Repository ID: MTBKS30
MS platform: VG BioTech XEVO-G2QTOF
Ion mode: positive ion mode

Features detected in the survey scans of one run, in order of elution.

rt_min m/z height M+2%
0.10 143.961 3.9e2 -
0.12 163.943 4.2e2 -
0.13 182.983 3.7e2 -
0.14 156.967 4.1e2 -
0.14 186.957 9.0e2 -
0.15 128.947 3.7e2 -
0.17 143.958 3.7e2 -
0.21 182.986 4.8e2 -
0.21 117.934 3.5e2 -
0.21 184.986 3.3e2 -
0.22 118.945 4.8e2 -
0.23 159.967 3.3e2 -
0.24 128.951 7.9e2 -
0.24 163.941 4.6e2 -
0.24 113.967 3.9e2 -
0.25 117.936 3.9e2 -
0.26 143.959 3.8e2 -
0.28 163.942 4.4e2 -
0.30 182.986 5.3e2 -
0.30 118.943 4.4e2 -
0.31 163.941 3.7e2 -
0.32 159.969 3.7e2 -
0.33 159.963 3.8e2 -
0.34 182.986 4.4e2 -
0.35 107.950 3.8e2 -
0.35 135.946 7.4e2 -
0.35 143.961 3.3e2 -
0.36 113.967 4.3e2 -
0.37 130.963 6.5e2 -
0.41 163.941 4.6e2 -
0.41 118.944 3.9e2 -
0.41 182.990 4.0e2 -
0.44 186.956 7.8e2 -
0.45 163.939 3.7e2 -
0.46 182.985 4.5e2 -
0.49 163.942 3.6e2 -
0.51 135.945 8.3e2 -
0.53 145.930 3.3e2 -
0.57 113.963 5.1e2 -
0.57 163.941 3.4e2 -
0.58 159.964 3.8e2 -
0.60 143.958 4.5e2 -
0.60 139.963 3.6e2 -
0.60 163.939 4.4e2 -
0.60 182.987 4.3e2 -
0.61 113.966 3.3e2 -
0.64 182.984 4.6e2 -
0.65 143.960 3.7e2 -
0.67 163.939 4.2e2 -
0.67 184.985 3.3e2 -
0.68 186.956 7.9e2 -
0.68 118.944 4.4e2 -
0.68 163.941 4.1e2 -
0.69 128.953 5.9e2 -
0.69 113.964 4.0e2 -
0.70 128.948 3.5e2 -
0.72 243.999 3.8e2 -
0.72 158.963 3.6e2 -
0.72 498.899 4.0e2 -
0.72 296.937 6.8e2 -
0.72 497.911 5.7e2 -
0.72 95.044 3.4e2 -
0.73 298.940 5.4e2 -
0.73 415.869 4.2e2 -
0.73 497.920 4.0e2 -
0.73 255.940 3.4e2 -
0.73 610.895 6.9e2 -
0.73 185.958 6.3e2 -
0.73 272.946 3.4e2 -
0.73 643.889 7.8e2 -
0.73 586.897 3.6e2 -
0.73 697.872 5.3e2 -
0.73 157.016 4.9e2 -
0.73 499.914 4.8e2 -
0.73 613.903 5.6e2 -
0.74 94.045 9.5e2 -
0.74 87.993 9.4e2 -
0.74 450.900 9.0e2 -
0.74 219.985 8.8e2 -
0.74 644.883 7.1e2 -
0.74 297.943 6.1e2 -
0.74 66.020 5.6e2 -
0.74 227.981 5.2e2 -
0.74 413.878 4.8e2 -
0.74 528.895 3.4e2 -
0.74 220.981 9.6e2 -
0.74 611.882 7.2e2 -
0.74 240.953 6.4e2 -
0.74 356.930 6.3e2 -
0.74 243.996 5.5e2 -
0.74 755.864 5.3e2 -
0.74 316.951 4.9e2 -
0.74 95.041 3.5e2 -
0.74 726.864 3.3e2 -
0.74 314.954 9.6e2 -
0.74 185.963 7.2e2 -
0.74 243.001 7.0e2 -
0.74 451.906 7.0e2 -
0.74 355.937 6.0e2 -
0.74 613.885 6.6e2 -
0.74 468.907 6.1e2 -
0.74 240.950 5.8e2 -
0.74 227.992 3.9e2 -
0.74 538.885 3.9e2 -
0.74 812.857 3.9e2 -
0.74 140.961 3.5e2 -
0.74 842.857 3.5e2 -
0.74 227.987 7.1e2 -
0.74 287.962 5.2e2 -
0.74 100.023 4.8e2 -
0.74 727.861 4.6e2 -
0.74 643.859 4.4e2 -
0.74 413.861 4.0e2 -
0.75 66.018 8.2e2 -
0.75 582.901 7.6e2 -
0.75 451.895 7.3e2 -
0.75 470.913 6.2e2 -
0.75 755.875 4.2e2 -
0.75 452.901 9.6e2 -
0.75 453.902 5.6e2 -
0.75 423.954 5.1e2 -
0.75 585.901 3.9e2 -
0.75 867.851 3.6e2 -
0.75 160.994 3.6e2 -
0.75 469.914 6.6e2 -
0.75 527.908 6.2e2 -
0.75 584.911 6.0e2 -
0.75 868.837 5.7e2 -
0.75 898.828 4.0e2 -
0.75 756.860 3.8e2 -
0.75 298.940 8.0e2 -
0.75 107.000 6.6e2 -
0.75 272.945 5.9e2 -
0.75 610.869 4.2e2 -
0.75 582.877 3.6e2 -
0.75 242.953 3.3e2 -
0.75 583.892 9.2e2 -
0.75 499.905 7.6e2 -
0.75 157.015 6.9e2 -
0.75 500.906 4.9e2 -
0.75 425.954 4.9e2 -
0.75 698.872 4.9e2 -
0.75 266.016 4.6e2 -
0.75 614.893 4.6e2 -
0.75 451.917 4.2e2 -
0.75 727.877 4.0e2 -
0.76 265.015 9.4e2 -
0.76 450.902 9.3e2 -
0.76 286.950 6.8e2 -
0.76 228.967 6.8e2 -
0.76 271.944 6.0e2 -
0.76 498.923 5.8e2 -
0.76 185.956 4.9e2 -
0.76 696.866 3.8e2 -
0.76 525.887 3.7e2 -
0.76 754.883 3.3e2 -
0.76 113.009 6.0e2 -
0.76 869.844 5.2e2 -
0.76 413.867 5.0e2 -
0.76 811.853 4.2e2 -
0.76 219.979 4.2e2 -
0.76 753.859 3.8e2 -
0.76 926.826 3.6e2 -
0.76 840.837 3.5e2 -
0.76 74.530 3.5e2 -
0.76 497.907 8.5e2 -
0.76 612.879 8.2e2 -
0.76 288.957 7.3e2 -
0.76 527.888 7.0e2 -
0.76 468.914 6.5e2 -
0.76 583.903 6.4e2 -
0.76 496.896 5.3e2 -
0.76 414.917 5.2e2 -
0.76 315.955 4.9e2 -
0.76 897.835 3.3e2 -
0.76 612.903 7.7e2 -
0.76 411.931 7.0e2 -
0.76 583.880 6.2e2 -
0.76 158.012 6.7e2 -
0.76 106.003 5.6e2 -
0.76 413.931 5.4e2 -
0.76 585.899 4.4e2 -
0.76 186.957 3.6e2 -
0.76 297.949 3.6e2 -
0.76 127.023 3.4e2 -
0.77 219.985 8.7e2 -
0.77 524.916 7.6e2 -
0.77 141.958 3.6e2 -
0.77 231.925 3.3e2 -
0.77 584.887 8.2e2 -
0.77 355.931 5.1e2 -
0.77 697.877 4.8e2 -
0.77 644.870 3.5e2 -
0.77 612.888 8.7e2 37
0.77 411.915 7.4e2 -
0.77 611.893 6.4e2 -
0.77 413.922 6.1e2 -
0.77 315.950 4.0e2 -
0.77 754.862 3.5e2 -
0.77 583.893 7.2e2 -
0.77 453.907 4.2e2 -
0.77 454.899 3.9e2 -
0.77 643.900 3.9e2 -
0.77 146.160 3.5e2 -
0.77 726.872 3.5e2 -
0.77 423.955 3.3e2 -
0.78 451.906 7.6e2 -
0.78 525.909 6.5e2 -
0.78 413.873 5.0e2 -
0.78 585.889 3.8e2 -
0.78 499.902 4.2e2 -
0.78 198.942 3.3e2 -
0.78 147.112 3.3e2 -
0.78 146.165 7.6e2 -
0.78 314.959 3.5e2 -
0.79 266.929 3.5e2 -
0.79 130.083 4.8e2 -
0.79 115.991 3.5e2 -
0.79 324.861 9.2e2 -
0.79 406.847 6.1e2 -
0.79 434.840 6.3e2 101
0.79 436.868 4.1e2 -
0.80 686.728 4.9e2 -
0.80 854.644 3.5e2 -
0.80 519.823 3.4e2 -
0.80 940.602 3.8e2 -
0.80 574.747 8.0e2 -
0.80 742.676 7.4e2 -
0.80 492.782 4.6e2 -
0.80 824.624 3.6e2 -
0.80 908.586 5.8e2 -
0.80 492.790 3.8e2 -
0.80 408.826 3.8e2 -
0.80 826.620 3.7e2 -
0.80 1078.501 3.7e2 -
0.80 992.573 3.4e2 -
0.80 740.677 8.8e2 -
0.80 824.636 5.7e2 -
0.80 910.594 5.6e2 42
0.80 826.638 3.8e2 -
0.81 994.558 6.1e2 -
0.81 1021.538 3.6e2 -
0.81 1274.417 3.4e2 -
0.81 1063.514 5.0e2 -
0.81 1246.450 4.7e2 -
0.81 1104.491 4.7e2 -
0.81 714.658 3.5e2 -
0.81 1188.454 4.1e2 -
0.81 489.798 4.1e2 -
0.81 978.553 3.9e2 -
0.81 1021.516 4.0e2 -
0.81 920.558 5.9e2 -
0.81 545.732 5.8e2 -
0.81 1385.338 4.3e2 -
0.81 1007.522 4.0e2 -
0.81 742.660 3.5e2 -
0.82 1131.479 7.6e2 -
0.82 1174.436 6.6e2 -
0.82 966.550 6.6e2 -
0.82 1089.493 6.5e2 -
0.82 714.643 5.2e2 -
0.82 1215.428 4.9e2 -
0.82 1384.371 4.8e2 -
0.82 1302.390 4.5e2 -
0.82 962.564 9.5e2 -
0.82 1089.476 6.6e2 -
0.82 712.672 5.9e2 -
0.82 1133.465 5.5e2 -
0.82 965.518 3.6e2 -
0.82 461.776 3.6e2 -
0.82 1301.388 3.5e2 -
0.82 1298.413 3.3e2 -
0.82 922.582 3.3e2 -
0.82 1005.518 8.6e2 -
0.82 921.557 6.6e2 -
0.82 882.583 5.8e2 -
0.82 1088.482 5.1e2 -
0.82 1257.400 4.6e2 -
0.82 630.688 4.6e2 -
0.82 1091.462 3.7e2 -
0.82 1006.513 8.9e2 -
0.82 1050.476 6.4e2 -
0.82 1046.520 6.1e2 -
0.82 1218.439 5.9e2 -
0.82 1176.435 5.0e2 -
0.82 1004.518 4.9e2 -
0.82 1091.485 4.8e2 46
0.82 1468.279 4.8e2 -
0.82 1342.360 4.6e2 -
0.82 1427.311 3.7e2 -
0.82 740.680 3.5e2 -
0.82 1385.366 3.4e2 -
0.82 376.807 9.4e2 -
0.82 1258.396 6.8e2 -
0.82 1214.425 6.5e2 -
0.82 1172.451 5.3e2 -
0.82 543.754 5.2e2 -
0.82 1470.316 4.4e2 -
0.82 1302.356 4.1e2 -
0.82 800.574 3.6e2 -
0.82 1472.304 3.5e2 -
0.83 1300.385 8.2e2 -
0.83 966.532 7.6e2 -
0.83 1005.537 7.0e2 -
0.83 1384.334 6.7e2 -
0.83 882.572 6.7e2 -
0.83 1468.303 4.7e2 -
0.83 968.515 4.4e2 -
0.83 1257.418 3.8e2 -
0.83 1382.342 3.5e2 -
0.83 1218.382 3.4e2 57
0.83 1216.394 5.4e2 -
0.83 1261.376 4.7e2 -
0.83 798.616 4.1e2 -
0.83 461.764 3.9e2 -
0.83 1008.486 3.9e2 -
0.83 630.695 3.5e2 -
0.83 632.659 7.4e2 -
0.83 210.883 6.9e2 -
0.83 1132.437 5.8e2 -
0.83 714.654 4.3e2 -
0.83 966.506 3.7e2 -
0.83 1052.480 3.6e2 -
0.83 548.688 6.8e2 -
0.83 536.707 3.6e2 -
0.83 1169.433 3.5e2 -
0.83 1042.486 3.5e2 56
0.83 1004.501 3.3e2 -
0.83 464.727 9.5e2 -
0.83 718.622 4.2e2 -
0.83 700.626 3.5e2 -
0.84 382.764 6.7e2 -
0.84 634.651 6.4e2 -
0.84 601.766 5.8e2 -
0.84 466.726 5.0e2 -
0.84 298.801 4.0e2 -
0.84 1038.455 3.4e2 -
0.84 1206.407 3.4e2 -
0.84 616.671 6.0e2 -
0.84 954.505 5.6e2 -
0.84 716.623 5.1e2 -
0.84 868.546 4.1e2 -
0.84 952.510 3.7e2 -
0.84 956.518 3.6e2 -
0.84 536.697 9.3e2 -
0.84 349.884 8.5e2 -
0.84 870.545 4.5e2 -
0.84 702.627 4.3e2 -
0.84 603.767 3.5e2 -
0.84 618.671 5.8e2 -
0.84 517.809 4.7e2 -
0.84 860.523 4.0e2 -
0.84 1122.408 3.4e2 -
0.84 284.815 7.6e2 -
0.84 465.039 7.0e2 -
0.84 331.874 5.5e2 -
0.84 390.913 5.4e2 -
0.84 364.779 4.7e2 -
0.84 438.709 4.2e2 -
0.84 196.858 7.7e2 -
0.84 183.958 6.4e2 -
0.84 440.710 5.3e2 -
0.84 198.853 4.4e2 -
0.85 272.787 7.6e2 -
0.85 333.887 4.5e2 -
0.85 339.851 3.3e2 -
0.85 270.790 8.7e2 -
0.85 176.095 6.9e2 -
0.85 214.047 6.0e2 -
0.85 260.758 7.1e2 -
0.85 262.756 6.8e2 -
0.85 336.692 8.9e2 -
0.85 222.030 8.3e2 -
0.85 323.840 5.7e2 -
0.85 264.755 3.4e2 -
0.86 337.855 6.9e2 -
0.86 142.086 5.0e2 -
0.86 224.985 4.3e2 -
0.86 394.976 3.9e2 -
0.86 455.011 7.5e2 -
0.86 176.090 7.2e2 -
0.86 263.928 5.1e2 -
0.86 304.149 8.4e2 -
0.86 263.923 6.5e2 -
0.86 435.815 4.0e2 -
0.86 174.884 6.5e2 -
0.87 397.855 5.2e2 -
0.87 81.033 8.0e2 -
0.87 163.059 6.9e2 -
0.87 357.017 4.9e2 -
0.87 174.895 6.2e2 -
0.87 373.027 5.4e2 -
0.87 120.064 5.4e2 -
0.87 298.992 5.1e2 -
0.87 279.047 4.8e2 -
0.87 335.073 3.8e2 -
0.88 357.026 5.1e2 -
0.88 394.981 4.4e2 -
0.88 259.109 5.3e2 -
0.88 357.029 4.3e2 -
